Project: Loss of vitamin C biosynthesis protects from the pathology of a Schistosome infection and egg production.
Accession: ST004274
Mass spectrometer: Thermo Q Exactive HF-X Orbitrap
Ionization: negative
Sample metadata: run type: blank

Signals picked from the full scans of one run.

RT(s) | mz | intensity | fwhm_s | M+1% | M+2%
456 | 181.045 | 3.7e6 | 13 | - | -
456 | 170.833 | 3.5e6 | 13 | - | -
456 | 132.868 | 1.5e6 | 15 | - | -
456 | 94.925 | 1.4e6 | 13 | - | -
457 | 122.033 | 3.4e6 | 18 | 4 | -
457 | 92.928 | 2.7e6 | 10 | - | -
457 | 130.957 | 1.5e6 | 10 | - | -
459 | 165.060 | 1.4e6 | 7 | - | -
460 | 121.029 | 4.9e7 | 10 | 0 | -
460 | 146.065 | 1.7e6 | 10 | 15 | -
460 | 165.022 | 1.5e6 | 21 | - | -
460 | 127.051 | 1.5e6 | 10 | 7 | -
461 | 145.062 | 4.1e7 | 10 | 0 | 1
461 | 203.021 | 1.6e6 | 13 | 6 | 36
462 | 128.035 | 3.3e6 | 15 | - | -
462 | 165.058 | 2.1e6 | 9 | 8 | -
466 | 101.061 | 2.3e6 | 9 | - | -
468 | 121.030 | 1.3e7 | 6 | - | -
469 | 119.035 | 1.2e7 | 14 | - | -
470 | 121.030 | 7.3e6 | 6 | - | -
470 | 208.935 | 6.2e6 | 9 | - | -
470 | 170.833 | 2.1e6 | 5 | - | -
471 | 210.932 | 2.3e6 | 16 | - | -
471 | 131.046 | 2.3e6 | 10 | - | -
472 | 94.981 | 4.9e6 | 16 | - | -
475 | 146.046 | 1.3e7 | 8 | 5 | 1
476 | 101.061 | 2.0e6 | 6 | - | -
476 | 74.025 | 1.5e6 | 13 | - | -
477 | 146.046 | 1.3e7 | 8 | - | -
479 | 104.035 | 4.5e6 | 8 | 2 | -
480 | 177.031 | 1.8e6 | 7 | - | -
481 | 119.035 | 1.1e7 | 8 | - | -
481 | 135.971 | 2.7e6 | 10 | 2 | -
481 | 132.030 | 2.4e6 | 7 | - | -
481 | 87.009 | 1.8e6 | 9 | 3 | -
485 | 176.028 | 4.3e7 | 12 | 6 | 1
485 | 181.045 | 7.4e6 | 10 | - | -
485 | 175.025 | 4.1e6 | 12 | - | -
485 | 87.009 | 2.1e6 | 8 | 3 | -
485 | 89.024 | 1.7e6 | 6 | - | -
